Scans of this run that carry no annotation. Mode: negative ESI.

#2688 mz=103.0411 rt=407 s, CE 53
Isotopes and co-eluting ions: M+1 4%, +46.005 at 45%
│ mz │ height │
│ 57.0343 │ 41 │
│ 59.0137 │ 100 │
│ 73.0297 │ 43 │
│ 75.9155 │ 25 │
│ 103.0411 │ 81 │

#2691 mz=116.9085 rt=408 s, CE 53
│ mz │ height │
│ 55.9129 │ 22 │
│ 73.0297 │ 59 │
│ 79.1121 │ 25 │
│ 90.9562 │ 26 │
│ 91.9749 │ 30 │
│ 99.9269 │ 100 │

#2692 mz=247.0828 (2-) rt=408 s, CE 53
│ mz │ height │
│ 63.5369 │ 9 │
│ 79.9578 │ 16 │
│ 96.9609 │ 100 │
│ 119.4437 │ 9 │
│ 157.3155 │ 9 │
│ 180.0168 │ 10 │
│ 195.8352 │ 10 │
│ 247.0830 │ 20 │
│ 248.9441 │ 9 │
│ 441.4545 │ 10 │

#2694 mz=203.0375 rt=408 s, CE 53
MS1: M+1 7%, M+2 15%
│ mz │ height │
│ 84.9855 │ 20 │
│ 91.9743 │ 33 │
│ 115.0222 │ 100 │
│ 203.0382 │ 64 │

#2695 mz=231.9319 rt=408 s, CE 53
│ mz │ height │
│ 63.2178 │ 66 │
│ 67.5502 │ 72 │
│ 67.5662 │ 70 │
│ 71.4142 │ 74 │
│ 87.4229 │ 67 │
│ 87.8033 │ 67 │
│ 90.6668 │ 78 │
│ 134.8297 │ 77 │
│ 155.5614 │ 76 │
│ 159.0843 │ 100 │

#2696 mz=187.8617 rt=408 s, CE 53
│ mz │ height │
│ 52.9876 │ 21 │
│ 61.9882 │ 100 │
│ 82.8812 │ 25 │
│ 104.0443 │ 25 │
│ 141.1418 │ 23 │
│ 141.8698 │ 68 │
│ 159.8804 │ 40 │
│ 180.0010 │ 26 │

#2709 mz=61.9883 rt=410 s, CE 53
│ mz │ height │
│ 61.9883 │ 100 │

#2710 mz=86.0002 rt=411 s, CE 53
│ mz │ height │
│ 54.0347 │ 15 │
│ 62.9027 │ 16 │
│ 69.9743 │ 17 │
│ 86.0002 │ 100 │

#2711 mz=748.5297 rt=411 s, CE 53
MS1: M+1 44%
│ mz │ height │
│ 78.9594 │ 100 │
│ 91.9734 │ 32 │
│ 178.7793 │ 9 │
│ 201.1921 │ 6 │
│ 300.7726 │ 7 │
│ 748.5297 │ 53 │

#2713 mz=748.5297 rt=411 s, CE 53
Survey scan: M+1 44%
│ mz │ height │
│ 56.9755 │ 8 │
│ 78.9593 │ 100 │
│ 91.9735 │ 37 │
│ 322.2783 │ 10 │
│ 479.0352 │ 11 │
│ 708.7322 │ 11 │

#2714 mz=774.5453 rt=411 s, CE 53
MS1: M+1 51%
│ mz │ height │
│ 56.9952 │ 12 │
│ 73.9279 │ 11 │
│ 78.9593 │ 100 │
│ 318.8343 │ 16 │
│ 436.1535 │ 15 │
│ 656.2349 │ 13 │
│ 774.5488 │ 82 │

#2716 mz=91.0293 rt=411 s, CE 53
│ mz │ height │
│ 58.0280 │ 30 │
│ 63.1805 │ 32 │
│ 84.6093 │ 34 │
│ 87.5868 │ 34 │
│ 91.0294 │ 100 │

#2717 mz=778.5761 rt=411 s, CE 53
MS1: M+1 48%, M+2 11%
│ mz │ height │
│ 54.0531 │ 9 │
│ 78.9594 │ 100 │
│ 91.0905 │ 11 │
│ 91.9764 │ 44 │
│ 151.8666 │ 15 │
│ 323.2910 │ 12 │
│ 365.9948 │ 14 │
│ 625.5881 │ 14 │
│ 778.5755 │ 36 │

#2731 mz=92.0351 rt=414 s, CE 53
│ mz │ height │
│ 62.3351 │ 14 │
│ 67.2475 │ 12 │
│ 86.6388 │ 14 │
│ 92.0353 │ 100 │

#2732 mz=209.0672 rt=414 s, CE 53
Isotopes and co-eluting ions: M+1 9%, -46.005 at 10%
│ mz │ height │
│ 52.0248 │ 37 │
│ 85.9238 │ 41 │
│ 86.1225 │ 41 │
│ 91.9721 │ 69 │
│ 91.9772 │ 100 │
│ 160.0687 │ 53 │
│ 176.9142 │ 58 │

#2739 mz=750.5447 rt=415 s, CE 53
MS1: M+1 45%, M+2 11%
│ mz │ height │
│ 78.9594 │ 100 │
│ 91.9761 │ 77 │
│ 137.9816 │ 16 │
│ 211.2057 │ 15 │
│ 416.1375 │ 16 │
│ 437.9838 │ 15 │
│ 543.2745 │ 20 │
│ 553.1461 │ 19 │
│ 604.4730 │ 16 │
│ 630.3029 │ 18 │

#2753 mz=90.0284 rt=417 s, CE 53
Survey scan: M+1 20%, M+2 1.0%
│ mz │ height │
│ 53.1792 │ 4 │
│ 54.3087 │ 4 │
│ 60.0952 │ 3 │
│ 65.8959 │ 4 │
│ 67.1227 │ 3 │
│ 90.0284 │ 100 │

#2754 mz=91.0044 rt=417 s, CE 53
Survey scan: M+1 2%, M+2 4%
│ mz │ height │
│ 61.5322 │ 86 │
│ 88.8288 │ 100 │

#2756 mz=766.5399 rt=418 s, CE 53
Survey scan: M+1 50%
│ mz │ height │
│ 60.0823 │ 12 │
│ 78.9594 │ 85 │
│ 91.9722 │ 43 │
│ 91.9784 │ 28 │
│ 96.9040 │ 14 │
│ 283.2655 │ 25 │
│ 358.0453 │ 13 │
│ 582.0425 │ 16 │
│ 667.6656 │ 18 │
│ 766.5417 │ 100 │

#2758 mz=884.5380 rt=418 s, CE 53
│ mz │ height │
│ 78.9593 │ 100 │
│ 91.9739 │ 14 │
│ 96.9705 │ 10 │
│ 135.0431 │ 3 │
│ 152.9968 │ 6 │
│ 241.0123 │ 8 │
│ 281.2478 │ 5 │
│ 634.6037 │ 4 │
│ 756.4774 │ 4 │
│ 884.5383 │ 54 │

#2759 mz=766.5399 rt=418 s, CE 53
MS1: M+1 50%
│ mz │ height │
│ 78.9595 │ 100 │
│ 91.9751 │ 50 │
│ 135.0515 │ 26 │
│ 256.7163 │ 29 │
│ 401.7509 │ 33 │
│ 527.8723 │ 31 │

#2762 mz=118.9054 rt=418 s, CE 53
│ mz │ height │
│ 51.6926 │ 69 │
│ 58.7963 │ 79 │
│ 59.7423 │ 85 │
│ 65.5908 │ 82 │
│ 70.3505 │ 81 │
│ 70.6538 │ 78 │
│ 75.8805 │ 100 │
│ 80.7744 │ 93 │
│ 91.9761 │ 98 │
│ 109.5800 │ 96 │

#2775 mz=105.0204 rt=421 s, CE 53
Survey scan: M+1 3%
│ mz │ height │
│ 59.0137 │ 16 │
│ 72.9932 │ 33 │
│ 75.0088 │ 33 │
│ 105.0206 │ 100 │

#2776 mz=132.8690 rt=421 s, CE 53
│ mz │ height │
│ 71.0141 │ 21 │
│ 91.9750 │ 65 │
│ 115.0049 │ 42 │
│ 132.8688 │ 100 │

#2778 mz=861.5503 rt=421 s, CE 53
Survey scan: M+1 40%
│ mz │ height │
│ 78.9594 │ 100 │
│ 91.9762 │ 7 │
│ 96.9707 │ 8 │
│ 152.9969 │ 5 │
│ 241.0127 │ 7 │
│ 279.2336 │ 8 │
│ 281.2487 │ 3 │
│ 283.2643 │ 18 │
│ 861.5499 │ 42 │

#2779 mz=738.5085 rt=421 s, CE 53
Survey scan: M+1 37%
│ mz │ height │
│ 78.9594 │ 100 │
│ 91.9731 │ 66 │
│ 171.0013 │ 18 │
│ 492.3964 │ 19 │
│ 738.5122 │ 94 │

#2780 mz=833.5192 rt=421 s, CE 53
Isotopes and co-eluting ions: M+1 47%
│ mz │ height │
│ 78.9594 │ 100 │
│ 96.9705 │ 7 │
│ 207.1797 │ 4 │
│ 255.2331 │ 16 │
│ 279.2321 │ 14 │
│ 327.0441 │ 4 │
│ 696.0214 │ 5 │
│ 707.4681 │ 5 │
│ 824.9040 │ 5 │
│ 833.5200 │ 54 │

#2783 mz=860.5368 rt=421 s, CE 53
│ mz │ height │
│ 78.9594 │ 100 │
│ 91.9728 │ 19 │
│ 96.9704 │ 9 │
│ 241.0126 │ 7 │
│ 281.2472 │ 6 │
│ 282.7886 │ 6 │
│ 409.2584 │ 5 │
│ 414.4917 │ 6 │
│ 456.4723 │ 6 │
│ 860.5363 │ 49 │

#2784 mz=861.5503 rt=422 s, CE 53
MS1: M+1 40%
│ mz │ height │
│ 78.9594 │ 100 │
│ 91.9731 │ 13 │
│ 96.9706 │ 10 │
│ 152.9963 │ 6 │
│ 241.0110 │ 5 │
│ 279.2331 │ 7 │
│ 283.2643 │ 10 │
│ 284.2676 │ 7 │
│ 402.0449 │ 4 │
│ 422.1107 │ 4 │

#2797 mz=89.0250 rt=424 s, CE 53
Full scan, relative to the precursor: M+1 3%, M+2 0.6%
│ mz │ height │
│ 71.0139 │ 3 │
│ 87.0094 │ 2 │
│ 89.0250 │ 100 │

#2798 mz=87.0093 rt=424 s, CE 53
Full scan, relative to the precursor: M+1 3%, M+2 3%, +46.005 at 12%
│ mz │ height │
│ 83.6012 │ 21 │
│ 87.0095 │ 100 │

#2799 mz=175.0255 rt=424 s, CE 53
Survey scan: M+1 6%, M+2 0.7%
│ mz │ height │
│ 87.0095 │ 100 │
│ 91.9719 │ 35 │
│ 91.9778 │ 41 │
│ 124.8576 │ 21 │

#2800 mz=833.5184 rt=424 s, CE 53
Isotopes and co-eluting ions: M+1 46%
│ mz │ height │
│ 78.9594 │ 100 │
│ 91.9740 │ 10 │
│ 96.9705 │ 11 │
│ 152.9970 │ 4 │
│ 241.0119 │ 6 │
│ 255.2335 │ 10 │
│ 256.2365 │ 5 │
│ 279.2332 │ 6 │
│ 280.2358 │ 5 │
│ 290.2849 │ 4 │

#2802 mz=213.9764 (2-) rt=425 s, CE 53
│ mz │ height │
│ 62.0015 │ 14 │
│ 74.1468 │ 12 │
│ 79.9577 │ 100 │
│ 173.9988 │ 42 │
│ 263.9650 │ 17 │
│ 268.0382 │ 41 │
│ 284.6309 │ 15 │
│ 367.3060 │ 18 │
│ 418.2563 │ 16 │
│ 419.8142 │ 17 │

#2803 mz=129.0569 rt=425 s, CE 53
│ mz │ height │
│ 80.9744 │ 17 │
│ 91.9745 │ 100 │
│ 117.0374 │ 21 │
│ 120.8443 │ 23 │

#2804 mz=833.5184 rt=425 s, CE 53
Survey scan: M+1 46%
│ mz │ height │
│ 78.9593 │ 100 │
│ 91.9729 │ 14 │
│ 91.9788 │ 7 │
│ 96.9705 │ 10 │
│ 239.2989 │ 6 │
│ 255.2333 │ 13 │
│ 256.0607 │ 5 │
│ 281.2480 │ 7 │
│ 722.4086 │ 6 │
│ 771.8054 │ 5 │

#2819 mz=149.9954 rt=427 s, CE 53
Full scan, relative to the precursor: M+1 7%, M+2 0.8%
│ mz │ height │
│ 51.7532 │ 49 │
│ 56.1882 │ 54 │
│ 68.3682 │ 55 │
│ 74.4057 │ 57 │
│ 81.3838 │ 56 │
│ 83.0563 │ 53 │
│ 89.7566 │ 70 │
│ 104.0899 │ 58 │
│ 109.5365 │ 66 │
│ 149.9953 │ 100 │

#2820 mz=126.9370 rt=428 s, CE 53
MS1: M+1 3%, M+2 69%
│ mz │ height │
│ 55.1907 │ 38 │
│ 59.3986 │ 40 │
│ 62.2577 │ 31 │
│ 79.2740 │ 34 │
│ 82.9467 │ 100 │
│ 86.8466 │ 35 │
│ 91.9774 │ 88 │
│ 115.3237 │ 38 │

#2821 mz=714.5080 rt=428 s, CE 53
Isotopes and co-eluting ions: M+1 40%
│ mz │ height │
│ 78.9594 │ 100 │
│ 164.0006 │ 9 │
│ 239.2247 │ 10 │
│ 240.9221 │ 10 │
│ 255.2326 │ 27 │
│ 279.2334 │ 41 │
│ 628.9063 │ 12 │
│ 697.9572 │ 11 │
│ 706.6650 │ 11 │
│ 714.5143 │ 92 │

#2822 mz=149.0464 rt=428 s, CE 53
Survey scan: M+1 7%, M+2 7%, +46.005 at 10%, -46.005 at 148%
│ mz │ height │
│ 65.3096 │ 76 │
│ 103.5536 │ 72 │
│ 149.0466 │ 100 │

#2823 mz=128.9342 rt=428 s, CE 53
│ mz │ height │
│ 51.5227 │ 68 │
│ 57.1359 │ 82 │
│ 76.2439 │ 82 │
│ 91.9741 │ 100 │
│ 103.5415 │ 100 │
│ 112.0371 │ 88 │

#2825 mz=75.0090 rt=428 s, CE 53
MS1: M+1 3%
│ mz │ height │
│ 54.6852 │ 18 │
│ 70.2131 │ 20 │
│ 71.7065 │ 20 │
│ 75.0091 │ 100 │

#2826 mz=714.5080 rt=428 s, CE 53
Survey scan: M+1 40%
│ mz │ height │
│ 78.9594 │ 100 │
│ 116.9677 │ 24 │
│ 130.9355 │ 20 │
│ 160.0435 │ 24 │
│ 252.2108 │ 28 │
│ 279.2356 │ 23 │
│ 280.2371 │ 36 │
│ 314.7580 │ 25 │
│ 421.4951 │ 24 │

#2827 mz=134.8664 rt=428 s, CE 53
│ mz │ height │
│ 52.6873 │ 13 │
│ 52.7858 │ 11 │
│ 54.1427 │ 11 │
│ 59.7337 │ 12 │
│ 64.2563 │ 13 │
│ 73.5553 │ 13 │
│ 80.4564 │ 12 │
│ 89.3898 │ 13 │
│ 91.9752 │ 64 │
│ 134.8665 │ 100 │

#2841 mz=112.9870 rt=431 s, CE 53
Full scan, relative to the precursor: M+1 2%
│ mz │ height │
│ 51.0034 │ 5 │
│ 54.9609 │ 6 │
│ 57.3835 │ 5 │
│ 65.5698 │ 6 │
│ 68.9958 │ 100 │
│ 72.2479 │ 6 │
│ 89.3336 │ 7 │

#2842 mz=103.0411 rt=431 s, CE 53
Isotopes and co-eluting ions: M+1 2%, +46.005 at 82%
│ mz │ height │
│ 50.9971 │ 27 │
│ 57.0344 │ 65 │
│ 59.0137 │ 100 │
│ 73.0296 │ 62 │
│ 91.9749 │ 53 │
│ 103.0412 │ 78 │

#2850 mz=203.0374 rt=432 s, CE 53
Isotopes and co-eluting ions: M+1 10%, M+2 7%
│ mz │ height │
│ 69.0595 │ 27 │
│ 115.0224 │ 100 │
│ 198.1173 │ 35 │
│ 203.0372 │ 71 │

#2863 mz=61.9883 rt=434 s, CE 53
│ mz │ height │
│ 61.9883 │ 100 │

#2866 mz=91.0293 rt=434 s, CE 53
│ mz │ height │
│ 54.1064 │ 24 │
│ 59.1887 │ 26 │
│ 63.7633 │ 23 │
│ 70.5667 │ 27 │
│ 80.5568 │ 27 │
│ 83.8017 │ 26 │
│ 88.8360 │ 26 │
│ 91.0297 │ 100 │

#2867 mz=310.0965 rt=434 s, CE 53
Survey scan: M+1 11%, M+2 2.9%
│ mz │ height │
│ 51.5568 │ 14 │
│ 59.0137 │ 27 │
│ 60.7369 │ 17 │
│ 70.9282 │ 16 │
│ 91.9739 │ 100 │
│ 98.3036 │ 19 │
│ 107.4590 │ 17 │
│ 118.2987 │ 22 │
│ 165.2474 │ 20 │
│ 241.6920 │ 24 │

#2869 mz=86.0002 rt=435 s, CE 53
│ mz │ height │
│ 58.3636 │ 17 │
│ 61.5948 │ 18 │
│ 65.0417 │ 17 │
│ 76.4825 │ 19 │
│ 86.0002 │ 100 │

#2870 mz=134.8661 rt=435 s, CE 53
│ mz │ height │
│ 66.9681 │ 7 │
│ 71.0547 │ 7 │
│ 72.0647 │ 7 │
│ 89.0255 │ 9 │
│ 134.8666 │ 100 │

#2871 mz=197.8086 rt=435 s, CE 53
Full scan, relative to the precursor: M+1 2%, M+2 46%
│ mz │ height │
│ 62.9288 │ 15 │
│ 91.9740 │ 17 │
│ 108.0722 │ 15 │
│ 160.8434 │ 45 │
│ 162.8405 │ 100 │
│ 186.0218 │ 17 │
│ 197.8091 │ 25 │

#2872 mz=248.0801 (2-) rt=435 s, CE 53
│ mz │ height │
│ 79.9577 │ 99 │
│ 84.4653 │ 17 │
│ 88.7620 │ 18 │
│ 91.9771 │ 22 │
│ 145.7659 │ 18 │
│ 155.5541 │ 19 │
│ 177.6815 │ 19 │
│ 184.0025 │ 100 │
│ 248.0808 │ 35 │
│ 284.0777 │ 20 │

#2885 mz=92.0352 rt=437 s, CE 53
│ mz │ height │
│ 63.9231 │ 9 │
│ 92.0354 │ 100 │

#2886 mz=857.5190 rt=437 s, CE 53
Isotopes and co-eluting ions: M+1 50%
│ mz │ height │
│ 78.9594 │ 100 │
│ 255.2345 │ 15 │
│ 494.9221 │ 13 │
│ 820.5853 │ 15 │
│ 826.3734 │ 17 │
│ 857.5159 │ 35 │

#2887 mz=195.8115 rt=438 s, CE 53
│ mz │ height │
│ 160.8431 │ 100 │
│ 171.9141 │ 16 │
│ 172.8887 │ 19 │
│ 195.8119 │ 28 │

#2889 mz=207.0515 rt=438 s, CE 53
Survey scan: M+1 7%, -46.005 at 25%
│ mz │ height │
│ 73.0298 │ 35 │
│ 79.9578 │ 41 │
│ 85.0302 │ 29 │
│ 87.0095 │ 100 │

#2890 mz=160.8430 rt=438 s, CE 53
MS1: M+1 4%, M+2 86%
│ mz │ height │
│ 55.0716 │ 24 │
│ 91.9735 │ 39 │
│ 113.1312 │ 26 │
│ 160.8433 │ 100 │

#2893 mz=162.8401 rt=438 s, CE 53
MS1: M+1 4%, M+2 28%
│ mz │ height │
│ 53.8064 │ 22 │
│ 91.9757 │ 75 │
│ 162.8403 │ 100 │

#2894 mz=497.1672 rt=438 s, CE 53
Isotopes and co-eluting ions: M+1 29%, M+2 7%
│ mz │ height │
│ 79.9578 │ 57 │
│ 91.9723 │ 28 │
│ 91.9778 │ 25 │
│ 93.0355 │ 55 │
│ 108.0230 │ 100 │
│ 171.9850 │ 90 │
│ 172.9912 │ 14 │
│ 273.2821 │ 13 │
│ 308.7227 │ 16 │
│ 497.1679 │ 44 │

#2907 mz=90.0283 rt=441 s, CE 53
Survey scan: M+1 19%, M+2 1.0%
│ mz │ height │
│ 50.3695 │ 3 │
│ 90.0285 │ 100 │

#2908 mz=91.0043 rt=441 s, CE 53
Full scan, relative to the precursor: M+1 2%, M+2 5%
│ mz │ height │
│ 50.0510 │ 77 │
│ 53.1022 │ 83 │
│ 56.6695 │ 78 │
│ 60.3683 │ 82 │
│ 60.5257 │ 80 │
│ 78.3705 │ 100 │

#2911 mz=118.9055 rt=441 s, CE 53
│ mz │ height │
│ 72.9933 │ 100 │
│ 75.0090 │ 37 │
│ 91.9758 │ 47 │
│ 93.9592 │ 32 │

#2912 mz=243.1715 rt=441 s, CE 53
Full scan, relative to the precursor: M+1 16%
│ mz │ height │
│ 79.9430 │ 16 │
│ 81.0775 │ 15 │
│ 88.1076 │ 16 │
│ 91.9724 │ 24 │
│ 130.0888 │ 29 │
│ 185.8558 │ 18 │
│ 243.1708 │ 100 │

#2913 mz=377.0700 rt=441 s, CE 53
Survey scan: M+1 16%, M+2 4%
│ mz │ height │
│ 77.1011 │ 13 │
│ 107.0517 │ 70 │
│ 112.0746 │ 15 │
│ 119.0515 │ 19 │
│ 133.0676 │ 23 │
│ 189.0565 │ 34 │
│ 239.3030 │ 18 │
│ 253.1233 │ 52 │
│ 297.1134 │ 47 │
│ 377.0678 │ 100 │

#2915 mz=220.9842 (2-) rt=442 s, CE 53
│ mz │ height │
│ 50.4904 │ 16 │
│ 58.8765 │ 18 │
│ 79.9578 │ 100 │
│ 91.9758 │ 28 │
│ 100.2140 │ 23 │
│ 130.2220 │ 25 │
│ 154.6555 │ 22 │
│ 181.0061 │ 46 │
│ 343.8008 │ 25 │

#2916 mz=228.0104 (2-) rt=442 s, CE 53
│ mz │ height │
│ 57.4000 │ 19 │
│ 66.6778 │ 18 │
│ 79.9578 │ 100 │
│ 82.1721 │ 21 │
│ 91.9759 │ 27 │
│ 122.1300 │ 21 │
│ 131.6818 │ 20 │
│ 211.9448 │ 28 │
│ 361.7873 │ 23 │

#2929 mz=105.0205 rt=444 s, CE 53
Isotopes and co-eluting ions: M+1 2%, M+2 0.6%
│ mz │ height │
│ 59.0137 │ 13 │
│ 72.9933 │ 43 │
│ 75.0089 │ 36 │
│ 105.0206 │ 100 │

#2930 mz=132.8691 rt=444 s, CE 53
│ mz │ height │
│ 71.0140 │ 34 │
│ 72.1053 │ 7 │
│ 91.9741 │ 24 │
│ 115.0051 │ 35 │
│ 132.8692 │ 100 │

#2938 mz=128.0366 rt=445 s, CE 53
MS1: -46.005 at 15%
│ mz │ height │
│ 50.2124 │ 62 │
│ 55.6325 │ 61 │
│ 56.5339 │ 66 │
│ 57.0693 │ 60 │
│ 73.1420 │ 64 │
│ 79.7569 │ 61 │
│ 81.4463 │ 67 │
│ 93.3969 │ 65 │
│ 101.6438 │ 66 │
│ 128.0369 │ 100 │

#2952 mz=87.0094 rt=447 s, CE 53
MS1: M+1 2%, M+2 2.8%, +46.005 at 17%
│ mz │ height │
│ 53.4252 │ 19 │
│ 54.7707 │ 18 │
│ 58.2844 │ 18 │
│ 58.4638 │ 18 │
│ 87.0094 │ 100 │

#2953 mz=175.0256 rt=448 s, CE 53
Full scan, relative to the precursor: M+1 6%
│ mz │ height │
│ 82.0712 │ 12 │
│ 87.0093 │ 100 │
│ 90.9388 │ 12 │
│ 142.1375 │ 11 │

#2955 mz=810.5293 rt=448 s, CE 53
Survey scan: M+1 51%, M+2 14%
│ mz │ height │
│ 78.9594 │ 100 │
│ 152.9971 │ 10 │
│ 164.8500 │ 3 │
│ 250.7509 │ 4 │
│ 279.7857 │ 4 │
│ 283.2648 │ 21 │
│ 339.0035 │ 4 │
│ 490.3185 │ 4 │
│ 634.3948 │ 4 │
│ 810.5290 │ 16 │

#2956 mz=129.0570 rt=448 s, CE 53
│ mz │ height │
│ 51.7252 │ 27 │
│ 52.4755 │ 22 │
│ 77.0924 │ 24 │
│ 80.4701 │ 25 │
│ 83.3075 │ 27 │
│ 84.9437 │ 41 │
│ 91.9751 │ 100 │

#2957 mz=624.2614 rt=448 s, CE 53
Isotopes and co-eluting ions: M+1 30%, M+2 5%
│ mz │ height │
│ 61.9906 │ 4 │
│ 79.9577 │ 100 │
│ 80.9655 │ 4 │
│ 91.9750 │ 5 │
│ 106.9822 │ 9 │
│ 127.9042 │ 4 │
│ 138.9569 │ 4 │
│ 166.0190 │ 54 │
│ 576.9514 │ 5 │

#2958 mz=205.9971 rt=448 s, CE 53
│ mz │ height │
│ 79.9577 │ 100 │
│ 91.0197 │ 9 │
│ 91.9740 │ 3 │
│ 132.0229 │ 5 │
│ 166.0010 │ 16 │
│ 167.0514 │ 6 │
│ 195.0457 │ 15 │

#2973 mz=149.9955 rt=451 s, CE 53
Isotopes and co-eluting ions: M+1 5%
│ mz │ height │
│ 55.3297 │ 57 │
│ 60.2418 │ 56 │
│ 64.7298 │ 61 │
│ 65.8769 │ 58 │
│ 77.5486 │ 54 │
│ 106.0059 │ 100 │
│ 118.0519 │ 63 │
│ 149.9959 │ 94 │

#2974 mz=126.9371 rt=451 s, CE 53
│ mz │ height │
│ 58.0296 │ 100 │
│ 82.9465 │ 85 │
│ 88.0719 │ 37 │
│ 91.9720 │ 37 │

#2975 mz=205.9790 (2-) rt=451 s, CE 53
│ mz │ height │
│ 79.9578 │ 100 │
│ 91.0196 │ 6 │
│ 132.0229 │ 5 │
│ 166.0012 │ 22 │
│ 166.5028 │ 15 │
│ 195.0459 │ 10 │
│ 223.0404 │ 8 │
│ 251.0356 │ 4 │
│ 252.0429 │ 28 │
│ 253.0466 │ 11 │

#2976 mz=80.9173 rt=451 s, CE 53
│ mz │ height │
│ 80.9172 │ 100 │

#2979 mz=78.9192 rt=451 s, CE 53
│ mz │ height │
│ 78.9192 │ 100 │

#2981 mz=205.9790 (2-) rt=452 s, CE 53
│ mz │ height │
│ 78.9193 │ 20 │
│ 79.9578 │ 100 │
│ 80.9173 │ 43 │
│ 81.9537 │ 28 │
│ 87.0094 │ 26 │
│ 91.0196 │ 10 │
│ 166.5033 │ 10 │
│ 195.0465 │ 16 │
│ 252.0428 │ 26 │
│ 253.0469 │ 17 │

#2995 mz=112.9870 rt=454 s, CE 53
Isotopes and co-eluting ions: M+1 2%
│ mz │ height │
│ 68.9958 │ 100 │
│ 69.2219 │ 4 │
│ 93.1567 │ 5 │

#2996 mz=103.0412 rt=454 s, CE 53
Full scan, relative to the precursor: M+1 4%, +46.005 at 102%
│ mz │ height │
│ 57.0345 │ 42 │
│ 59.0138 │ 88 │
│ 69.0419 │ 38 │
│ 73.0297 │ 60 │
│ 75.0843 │ 37 │
│ 91.9765 │ 45 │
│ 103.0413 │ 100 │

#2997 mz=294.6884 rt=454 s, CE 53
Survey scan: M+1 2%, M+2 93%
│ mz │ height │
│ 78.9192 │ 100 │
│ 80.9172 │ 59 │
│ 294.6888 │ 35 │

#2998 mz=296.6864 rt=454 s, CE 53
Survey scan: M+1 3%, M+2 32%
│ mz │ height │
│ 78.9192 │ 47 │
│ 80.9172 │ 100 │
│ 296.6864 │ 35 │

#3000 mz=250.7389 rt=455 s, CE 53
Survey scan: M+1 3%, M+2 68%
│ mz │ height │
│ 62.0787 │ 4 │
│ 68.0032 │ 4 │
│ 78.9193 │ 100 │
│ 80.9173 │ 87 │
│ 91.9733 │ 4 │
│ 125.9315 │ 4 │
│ 247.9374 │ 4 │
│ 250.7395 │ 43 │

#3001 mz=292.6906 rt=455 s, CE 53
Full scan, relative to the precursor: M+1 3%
│ mz │ height │
│ 78.9193 │ 100 │
│ 80.9174 │ 6 │
│ 292.6911 │ 23 │

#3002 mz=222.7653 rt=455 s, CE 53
│ mz │ height │
│ 57.9392 │ 4 │
│ 78.9192 │ 91 │
│ 80.9172 │ 75 │
│ 81.0070 │ 5 │
│ 82.0273 │ 5 │
│ 91.9720 │ 6 │
│ 91.9770 │ 5 │
│ 222.7655 │ 100 │

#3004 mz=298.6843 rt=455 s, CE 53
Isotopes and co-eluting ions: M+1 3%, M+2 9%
│ mz │ height │
│ 78.9195 │ 4 │
│ 80.9173 │ 100 │
│ 298.6844 │ 25 │

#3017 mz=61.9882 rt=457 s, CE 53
│ mz │ height │
│ 61.9883 │ 100 │

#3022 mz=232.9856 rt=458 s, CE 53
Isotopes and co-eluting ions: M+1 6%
│ mz │ height │
│ 60.3573 │ 9 │
│ 80.9172 │ 100 │
│ 91.9741 │ 17 │
│ 137.3655 │ 9 │
│ 201.6538 │ 11 │

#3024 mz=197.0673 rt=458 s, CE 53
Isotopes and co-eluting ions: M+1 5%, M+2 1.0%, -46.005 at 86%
│ mz │ height │
│ 70.9920 │ 60 │
│ 79.9578 │ 100 │
│ 82.9262 │ 65 │
│ 137.8953 │ 64 │

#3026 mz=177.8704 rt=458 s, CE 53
│ mz │ height │
│ 65.4330 │ 12 │
│ 69.6836 │ 13 │
│ 75.3301 │ 14 │
│ 78.9193 │ 84 │
│ 80.9173 │ 100 │
│ 141.2613 │ 13 │

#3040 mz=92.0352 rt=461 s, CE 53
│ mz │ height │
│ 56.5291 │ 8 │
│ 73.4279 │ 9 │
│ 85.4838 │ 10 │
│ 89.7805 │ 9 │
│ 92.0353 │ 100 │

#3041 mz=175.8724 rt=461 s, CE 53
│ mz │ height │
│ 57.3985 │ 4 │
│ 58.1795 │ 4 │
│ 62.6219 │ 4 │
│ 78.9193 │ 100 │
│ 91.9749 │ 5 │
│ 100.4611 │ 5 │
│ 148.8667 │ 5 │
│ 168.3430 │ 4 │

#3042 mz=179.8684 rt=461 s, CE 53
│ mz │ height │
│ 79.9576 │ 9 │
│ 80.9173 │ 100 │
│ 83.9563 │ 8 │

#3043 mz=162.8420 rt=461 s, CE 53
│ mz │ height │
│ 65.2540 │ 3 │
│ 72.8204 │ 3 │
│ 80.9173 │ 100 │
│ 84.7983 │ 4 │
│ 162.8425 │ 5 │

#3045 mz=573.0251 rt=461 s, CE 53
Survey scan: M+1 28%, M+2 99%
│ mz │ height │
│ 57.0344 │ 22 │
│ 65.0032 │ 9 │
│ 78.9192 │ 100 │
│ 91.9740 │ 14 │
│ 95.0852 │ 4 │
│ 125.0256 │ 26 │
│ 289.0725 │ 10 │
│ 453.9084 │ 5 │
│ 493.0983 │ 40 │
│ 570.3562 │ 5 │

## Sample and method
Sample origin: Rattus norvegicus
Instrument: Thermo Q Exactive Orbitrap
Run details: material: serum; treatment: vehicle (saline); time: 3 weeks treatment; health: chronic social isolation (depression model); group: Chronic social isolation; chromatography: HILIC; SeQuant ZIC-HILIC (150 x 2.1mm,5um)
Data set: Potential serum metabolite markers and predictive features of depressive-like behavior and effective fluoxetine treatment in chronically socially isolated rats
